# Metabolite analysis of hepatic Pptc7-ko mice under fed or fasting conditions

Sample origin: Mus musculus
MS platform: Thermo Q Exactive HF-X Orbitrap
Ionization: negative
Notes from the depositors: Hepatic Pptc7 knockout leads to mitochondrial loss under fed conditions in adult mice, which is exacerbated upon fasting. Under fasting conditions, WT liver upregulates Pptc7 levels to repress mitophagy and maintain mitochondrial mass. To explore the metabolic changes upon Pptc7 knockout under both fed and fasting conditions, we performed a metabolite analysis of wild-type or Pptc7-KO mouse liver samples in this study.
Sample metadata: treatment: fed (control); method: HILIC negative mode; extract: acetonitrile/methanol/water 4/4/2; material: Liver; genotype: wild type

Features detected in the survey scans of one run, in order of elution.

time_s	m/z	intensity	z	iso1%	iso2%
451	85.003	2.4e6	-	-	-
451	135.970	2.3e6	-	-	-
451	226.012	2.1e6	1	8	36
451	158.938	1.1e6	-	-	-
451	125.899	1.0e6	-	-	-
451	225.186	6.2e5	-	-	-
452	140.907	2.4e6	-	-	-
452	141.123	1.4e6	-	-	-
452	167.931	1.2e6	-	-	-
452	141.127	8.1e5	-	-	-
452	147.079	7.5e5	-	-	-
453	834.529	1.5e6	1	51	22
453	810.529	1.2e6	1	53	17
454	243.062	2.7e6	1	10	-
454	227.201	1.2e6	1	17	-
454	806.498	9.1e5	1	42	21
454	141.047	7.6e5	-	-	-
455	102.971	2.0e6	-	-	-
455	148.969	1.1e6	-	-	-
455	147.962	6.4e5	-	-	-
455	142.050	1.3e6	-	-	-
456	116.024	3.0e6	-	-	-
457	146.907	9.2e5	-	-	-
457	761.581	8.8e5	1	35	-
459	73.028	2.9e6	-	-	-
459	294.083	6.6e5	-	-	-
459	261.029	4.1e6	1	10	-
459	267.046	2.1e6	1	9	-
459	305.055	1.9e6	-	-	-
459	245.051	1.8e6	1	15	13
459	199.027	1.6e6	-	-	-
459	277.056	1.4e6	-	-	-
459	201.017	1.4e6	-	-	-
459	219.978	1.4e6	-	-	-
459	264.004	1.1e6	-	-	-
459	343.032	1.0e6	-	-	-
459	387.058	9.9e5	1	13	-
459	415.107	8.9e5	1	28	-
459	295.067	8.4e5	-	-	-
459	327.055	7.2e5	1	18	-
459	431.085	6.9e5	1	21	-
459	277.005	6.2e5	-	-	-
460	207.087	1.7e6	1	10	-
460	289.078	1.5e6	1	19	13
460	311.072	1.5e6	1	12	-
460	333.104	1.1e6	1	22	-
460	524.278	1.1e6	1	26	-
460	245.043	8.9e5	-	-	-
460	349.081	8.3e5	-	-	-
460	371.081	8.1e5	1	29	18
460	355.098	7.4e5	-	-	-
460	349.049	6.5e5	-	-	-
460	160.998	7.3e5	-	-	-
461	500.278	8.1e5	1	25	-
461	103.350	6.3e5	-	-	-
462	285.171	6.4e5	-	-	-
463	619.289	7.6e5	-	-	-
463	303.233	2.5e6	1	22	-
463	103.019	1.7e6	-	-	-
464	215.053	4.4e6	1	8	-
464	309.280	5.9e5	1	25	-
465	227.128	3.6e6	1	14	-
465	181.050	3.0e6	1	7	-
465	123.901	1.8e6	-	-	-
465	242.078	1.2e6	-	-	-
465	307.264	6.8e5	-	-	-
466	263.041	4.5e6	1	11	-
466	281.051	4.5e6	1	12	-
466	231.036	2.1e6	-	-	-
466	248.973	1.9e6	-	-	-
466	484.364	1.7e6	1	41	-
466	280.067	1.5e6	-	-	-
466	285.094	9.6e5	-	-	-
466	89.007	3.3e6	-	-	-
466	89.229	1.1e6	-	-	-
466	205.962	1.1e6	-	-	-
467	146.982	8.8e5	-	-	-
467	164.057	6.6e5	-	-	-
467	187.001	1.5e6	-	-	-
467	283.041	9.1e5	-	-	-
467	482.348	8.9e5	-	-	-
467	373.060	8.2e5	-	-	-
467	608.357	6.6e5	-	-	-
468	291.057	2.5e6	-	-	-
468	172.030	1.6e6	1	19	-
468	524.278	1.4e6	-	-	-
468	277.024	3.2e6	-	-	-
468	261.046	2.9e6	-	-	-
468	148.990	2.4e6	-	-	-
468	313.052	1.9e6	-	-	-
468	217.011	1.9e6	-	-	-
468	185.012	1.9e6	-	-	-
468	425.065	8.3e5	-	-	-
468	99.925	7.4e5	-	-	-
468	88.408	5.9e5	-	-	-
469	186.045	3.3e6	-	-	-
469	307.035	2.8e6	1	12	-
469	222.011	2.8e6	-	-	-
469	253.217	2.7e6	1	19	-
469	298.989	2.6e6	-	-	-
469	293.033	2.2e6	-	-	-
469	500.278	1.2e6	-	-	-
469	88.637	1.1e6	-	-	-
469	458.348	1.0e6	-	-	-
469	220.798	1.0e6	-	-	-
469	221.223	8.6e5	-	-	-
469	89.413	6.8e5	-	-	-
469	147.079	6.3e5	-	-	-
469	87.008	5.2e6	-	-	-
469	243.968	5.1e6	-	-	-
469	584.357	1.4e6	1	31	-
469	271.155	1.2e6	-	-	-
469	88.595	9.3e5	-	-	-
469	82.029	9.1e5	-	-	-
469	871.690	7.6e5	1	66	-
469	389.037	7.2e5	-	-	-
469	403.071	7.0e5	-	-	-
469	419.048	6.7e5	-	-	-
470	247.013	4.5e6	1	9	-
470	262.989	1.6e6	-	-	-
470	251.201	9.8e5	-	-	-
470	155.873	7.8e5	-	-	-
470	237.186	6.7e5	-	-	-
470	175.005	6.5e5	-	-	-
471	89.078	4.8e6	-	-	-
471	225.186	2.1e6	1	15	-
471	478.294	1.3e6	1	29	-
472	227.201	4.0e6	1	15	-
472	89.077	2.7e6	-	-	-
472	223.170	7.9e5	-	-	-
472	476.278	6.8e5	-	-	-
473	452.278	4.4e6	1	26	-
473	761.581	3.7e6	1	45	13
473	582.378	3.0e6	1	37	-
473	580.362	1.7e6	1	31	-
473	283.078	1.2e6	-	-	-
473	508.341	9.4e5	-	-	-
473	140.985	7.3e5	-	-	-
474	114.030	2.7e6	-	-	-
474	220.032	2.1e6	-	-	-
474	97.003	2.1e6	-	-	-
474	619.288	1.9e6	1	28	7
474	687.544	7.4e5	1	44	-
474	85.003	1.6e6	-	-	-
474	239.039	1.4e6	-	-	-
475	578.346	2.7e6	1	31	-
475	89.039	1.1e6	-	-	-
475	141.048	5.9e5	-	-	-
475	223.020	3.5e6	1	8	-
475	143.990	2.3e6	-	-	-
475	199.170	1.4e6	1	15	-
475	218.006	1.2e6	-	-	-
475	127.000	1.1e6	-	-	-
475	89.008	1.1e6	-	-	-
475	158.938	6.4e5	-	-	-
476	305.023	8.2e5	-	-	-
476	140.986	7.6e5	-	-	-
476	202.025	1.2e6	-	-	-
477	232.924	1.3e6	-	-	-
477	235.953	4.3e6	-	-	-
477	170.996	2.6e6	-	-	-
477	313.931	1.9e6	-	-	-
477	286.912	1.6e6	-	-	-
477	203.022	1.6e6	-	-	-
477	299.006	1.5e6	-	-	-
477	92.927	1.1e6	-	-	-
477	130.991	8.7e5	-	-	-
477	288.909	6.6e5	-	-	-
477	189.857	6.5e5	-	-	-
477	126.904	6.2e5	-	-	-
478	167.833	5.4e6	1	9	-
478	243.899	4.7e6	-	-	-
478	189.861	4.1e6	-	-	-
478	191.857	3.3e6	-	-	-
478	216.880	2.6e6	-	-	-
478	144.001	2.0e6	-	-	-
478	144.865	1.9e6	-	-	-
478	123.901	1.7e6	-	-	-
478	187.860	1.7e6	-	-	-
478	217.878	1.6e6	-	-	-
478	219.845	1.5e6	-	-	-
478	245.894	1.5e6	-	-	-
478	218.876	1.4e6	-	-	-
478	256.821	1.4e6	-	-	-
478	193.853	1.3e6	-	-	-
478	253.826	1.3e6	-	-	-
478	626.346	1.2e6	1	33	-
478	146.862	1.2e6	-	-	-
478	258.819	1.1e6	-	-	-
478	221.842	1.1e6	-	-	-
478	194.853	1.1e6	-	-	-
478	283.028	1.1e6	1	17	14
478	170.832	8.2e5	-	-	-
478	184.009	7.5e5	-	-	-
478	89.038	7.5e5	-	-	-
478	183.138	6.9e5	-	-	-
478	244.897	6.8e5	-	-	-
478	261.813	6.7e5	-	-	-
478	172.829	6.5e5	-	-	-
478	225.926	6.3e5	-	-	-
